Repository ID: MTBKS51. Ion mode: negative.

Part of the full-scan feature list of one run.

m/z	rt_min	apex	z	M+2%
464.074	5.28	1.5e3	-	-
463.078	5.28	1.4e3	-	-
560.997	5.28	2.3e2	1	-
466.082	5.28	1.0e2	-	-
925.180	5.28	9.2e1	-	-
514.997	5.28	4.3e1	-	-
478.075	5.29	1.2e3	1	19
978.085	5.29	5.1e1	1	-
532.053	5.31	4.2e1	-	-
821.302	5.35	7.4e1	1	-
837.297	5.37	4.9e1	-	-
500.146	5.41	9.2e1	1	-
591.158	5.43	5.9e2	1	9
225.109	5.67	6.4e1	-	-
543.154	5.68	4.7e1	-	-
508.088	5.71	1.2e2	1	-
492.091	5.71	7.4e1	1	-
663.251	5.74	4.2e1	1	-
591.158	5.75	2.7e2	-	-
807.291	5.78	1.0e2	1	-
464.096	5.85	1.2e2	-	-
519.304	5.93	6.8e1	1	-
430.116	5.94	5.3e1	-	-
476.073	5.99	4.6e3	-	-
953.203	5.99	1.0e2	1	55
477.092	6.00	1.8e3	-	-
479.104	6.00	3.1e2	-	-
575.015	6.00	2.6e2	1	-
480.098	6.00	1.4e2	-	-
954.219	6.00	6.5e1	-	-
977.184	6.00	5.0e1	-	-
546.072	6.00	4.8e1	-	-
478.092	6.00	1.8e3	-	-
493.097	6.00	3.3e2	-	-
1006.120	6.00	7.2e1	-	-
529.019	6.00	6.4e1	-	-
577.012	6.02	6.4e1	-	-
975.185	6.02	5.1e1	-	-
341.097	6.02	4.4e1	-	-
428.100	6.02	4.3e1	-	-
492.090	6.04	1.5e3	-	-
591.008	6.04	5.2e1	-	-
494.095	6.05	2.9e2	1	-
430.114	6.05	5.1e1	-	-
591.162	6.17	7.6e1	1	-
519.312	6.27	9.0e1	1	-
519.305	6.29	8.6e1	1	-
137.005	6.30	4.6e1	-	-
137.008	6.44	4.7e1	-	-
444.131	6.80	7.6e1	-	-
444.128	6.83	4.8e1	-	-
137.007	6.98	4.8e1	-	-
137.008	7.37	4.2e1	-	-
137.005	7.64	4.8e1	-	-
137.006	7.95	4.4e1	-	-
530.078	8.96	2.0e2	-	-
236.101	9.08	4.3e1	-	-
530.074	9.34	8.9e1	1	-
125.871	9.48	4.2e1	-	-
125.873	9.97	4.3e1	-	-
125.874	10.80	4.2e1	-	-
265.140	11.36	6.6e1	-	-
265.143	11.46	6.0e1	-	-
137.005	11.53	4.3e1	-	-
265.142	11.86	4.7e1	-	-
115.918	12.00	7.5e1	-	-
311.168	12.67	4.6e1	-	-
485.277	12.70	5.9e1	-	-
100.930	12.96	4.3e1	-	-
100.932	13.16	4.2e1	-	-
485.273	13.28	7.8e1	1	-
170.831	13.43	4.4e1	-	-
485.267	13.50	6.4e1	-	-
485.272	13.54	5.6e1	-	-
134.891	13.82	4.3e1	-	-
134.894	14.25	4.2e1	-	-
325.178	14.28	4.6e1	-	-
325.177	14.60	5.2e1	-	-
117.924	14.69	4.8e1	-	-
325.181	14.85	5.6e1	-	-
136.889	14.88	4.5e1	-	-
117.926	14.97	5.7e1	-	-
405.263	15.00	5.8e1	-	-
405.263	15.10	7.4e1	-	-
200.853	15.12	5.0e1	-	-
293.176	15.12	5.0e1	-	-
293.173	15.20	5.1e1	-	-
125.928	15.20	4.4e1	-	-
325.179	15.22	4.7e1	-	-
216.848	15.26	4.8e1	-	-
200.853	15.28	6.7e1	-	-
114.932	15.28	4.7e1	-	-
405.260	15.31	1.1e2	-	-
144.921	15.37	4.5e1	-	-
216.851	15.38	4.8e1	-	-
117.924	15.44	8.4e1	-	-
200.853	15.51	6.9e1	-	-
125.926	15.51	5.1e1	-	-
116.922	15.55	3.7e2	-	-
144.919	15.59	4.8e1	-	-
200.853	15.59	7.1e1	-	-
136.889	15.59	4.3e1	-	-
199.847	15.64	9.6e1	-	-
112.983	15.70	4.5e1	-	-
134.894	15.82	8.8e1	-	-
355.153	15.83	5.9e1	-	-
200.852	15.84	8.8e1	-	-
199.849	15.86	9.5e1	-	-
293.175	15.87	4.3e1	-	-
101.929	15.90	4.4e1	-	-
467.308	15.94	1.5e2	1	-
125.926	15.97	4.9e1	-	-
234.818	16.06	4.7e1	-	-
200.854	16.07	1.0e2	-	-
405.260	16.08	1.3e2	-	-
113.924	16.10	4.2e1	-	-
199.848	16.21	8.1e1	-	-
683.490	16.30	1.7e2	1	25
741.410	16.31	5.2e1	-	-
101.930	16.31	5.0e1	-	-
406.263	16.38	4.2e1	1	-
572.420	16.40	2.4e2	1	-
495.301	16.45	2.0e2	1	-
523.336	16.54	6.8e1	-	-
197.805	16.54	4.4e1	-	-
683.482	16.57	5.0e1	-	-
451.311	16.58	5.9e2	1	7
199.850	16.68	6.7e1	-	-
144.922	16.76	4.3e1	-	-
437.334	16.90	3.3e2	1	-
101.929	16.95	5.6e1	-	-
791.478	16.98	1.4e2	1	-
719.429	16.98	4.4e1	-	-
199.848	17.00	8.1e1	-	-
495.332	17.02	1.0e2	-	-
112.983	17.03	1.3e2	-	-
101.930	17.03	5.5e1	-	-
113.924	17.03	5.0e1	-	-
242.173	17.03	4.8e1	-	-
115.914	17.04	4.8e2	-	-
465.323	17.05	1.4e3	1	8
200.853	17.06	1.4e2	-	-
218.822	17.07	8.5e1	-	-
234.816	17.07	7.9e1	-	-
220.817	17.07	4.2e1	-	-
479.309	17.08	1.6e2	-	-
201.854	17.10	4.6e1	-	-
199.846	17.13	1.0e2	-	-
481.322	17.15	4.3e2	1	-
451.346	17.19	4.2e2	1	-
482.328	17.19	9.2e1	1	-
113.926	17.24	4.8e1	-	-
669.514	17.27	1.6e2	-	-
699.478	17.31	4.9e1	-	-
144.921	17.36	5.3e1	-	-
406.270	17.37	4.7e1	-	-
451.341	17.38	5.5e1	-	-
669.502	17.38	4.9e1	-	-
697.502	17.39	5.1e1	-	-
467.307	17.43	6.1e1	-	-
136.889	17.46	1.2e2	-	-
199.847	17.47	8.7e1	-	-
100.929	17.48	2.7e2	-	-
667.503	17.48	4.4e1	-	-
134.890	17.50	3.0e2	1	-
451.331	17.51	4.8e1	-	-
465.348	17.53	1.0e2	-	-
113.924	17.56	5.0e1	-	-
101.933	17.56	5.1e1	-	-
234.816	17.57	5.8e1	-	-
669.482	17.58	1.1e2	-	-
223.800	17.60	6.1e1	-	-
125.899	17.60	4.9e1	-	-
123.901	17.61	6.6e1	-	-
114.934	17.61	6.5e1	-	-
214.831	17.61	6.3e1	-	-
132.867	17.61	5.3e1	-	-
405.260	17.63	2.0e2	-	-
406.263	17.67	5.3e1	-	-
697.472	17.70	2.2e2	1	-
101.931	17.76	4.2e1	-	-
192.886	17.82	7.5e2	-	-
104.908	17.82	3.8e2	-	-
157.929	17.82	1.1e2	-	-
845.517	17.82	1.1e2	-	-
145.929	17.82	8.6e1	-	-
178.862	17.83	5.9e2	-	-
182.857	17.83	4.7e2	-	-
324.754	17.83	1.9e2	-	-
140.866	17.83	1.7e2	-	-
412.712	17.83	8.0e1	-	-
783.533	17.83	5.5e1	-	-
168.832	17.83	4.6e2	-	-
174.827	17.83	2.8e2	-	-
170.830	17.84	3.5e2	-	-
172.828	17.84	3.0e2	-	-
115.918	17.84	1.2e2	-	-
102.946	17.84	9.6e1	-	-
206.823	17.86	8.3e1	-	-
207.831	17.86	7.1e1	-	-
